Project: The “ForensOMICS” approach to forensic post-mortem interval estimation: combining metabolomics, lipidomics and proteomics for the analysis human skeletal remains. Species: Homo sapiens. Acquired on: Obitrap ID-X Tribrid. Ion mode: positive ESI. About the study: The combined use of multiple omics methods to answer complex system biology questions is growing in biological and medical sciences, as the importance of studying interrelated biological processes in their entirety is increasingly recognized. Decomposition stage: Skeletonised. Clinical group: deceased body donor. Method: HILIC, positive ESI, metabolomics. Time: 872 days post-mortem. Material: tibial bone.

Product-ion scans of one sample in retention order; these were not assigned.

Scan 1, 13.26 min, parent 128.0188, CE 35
| m/z | rel. int. |
|---|---|
| 82.065 | 82 |
| 86.060 | 100 |
| 110.151 | 55 |
| 122.035 | 54 |
| 124.973 | 56 |

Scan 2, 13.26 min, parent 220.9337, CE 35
| m/z | rel. int. |
|---|---|
| 85.049 | 40 |
| 87.059 | 37 |
| 90.976 | 100 |
| 93.983 | 41 |
| 119.092 | 36 |
| 166.880 | 40 |

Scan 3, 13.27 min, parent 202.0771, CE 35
| m/z | rel. int. |
|---|---|
| 61.004 | 3 |
| 92.958 | 3 |
| 102.091 | 3 |
| 147.187 | 3 |
| 202.077 | 100 |

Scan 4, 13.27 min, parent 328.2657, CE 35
| m/z | rel. int. |
|---|---|
| 66.042 | 19 |
| 75.026 | 65 |
| 89.059 | 28 |
| 93.036 | 100 |
| 97.052 | 19 |
| 98.984 | 100 |
| 117.072 | 24 |
| 219.124 | 21 |
| 283.174 | 27 |
| 304.232 | 21 |

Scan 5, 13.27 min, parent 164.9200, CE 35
| m/z | rel. int. |
|---|---|
| 54.062 | 50 |
| 61.934 | 51 |
| 71.979 | 43 |
| 164.920 | 100 |

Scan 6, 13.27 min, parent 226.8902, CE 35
| m/z | rel. int. |
|---|---|
| 78.941 | 36 |
| 95.049 | 40 |
| 100.112 | 100 |
| 155.027 | 36 |

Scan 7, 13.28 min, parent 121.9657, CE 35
| m/z | rel. int. |
|---|---|
| 55.080 | 54 |
| 80.049 | 73 |
| 93.057 | 91 |
| 94.065 | 100 |
| 101.018 | 60 |

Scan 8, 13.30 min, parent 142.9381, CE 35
| m/z | rel. int. |
|---|---|
| 82.272 | 97 |
| 88.703 | 88 |
| 92.574 | 100 |
| 111.897 | 86 |
| 129.739 | 95 |

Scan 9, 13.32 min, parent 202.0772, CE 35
| m/z | rel. int. |
|---|---|
| 55.082 | 3 |
| 84.938 | 3 |
| 141.162 | 3 |
| 202.077 | 100 |

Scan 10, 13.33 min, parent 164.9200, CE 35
| m/z | rel. int. |
|---|---|
| 62.055 | 55 |
| 107.974 | 62 |
| 111.953 | 59 |
| 112.095 | 62 |
| 117.061 | 60 |
| 164.919 | 100 |

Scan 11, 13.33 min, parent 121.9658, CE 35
| m/z | rel. int. |
|---|---|
| 73.927 | 47 |
| 79.054 | 50 |
| 80.049 | 73 |
| 93.057 | 100 |

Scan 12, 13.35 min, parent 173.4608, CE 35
| m/z | rel. int. |
|---|---|
| 53.052 | 14 |
| 53.153 | 15 |
| 56.091 | 16 |
| 58.657 | 13 |
| 60.325 | 16 |
| 100.355 | 19 |
| 101.293 | 15 |
| 124.791 | 19 |
| 170.070 | 15 |
| 173.457 | 100 |
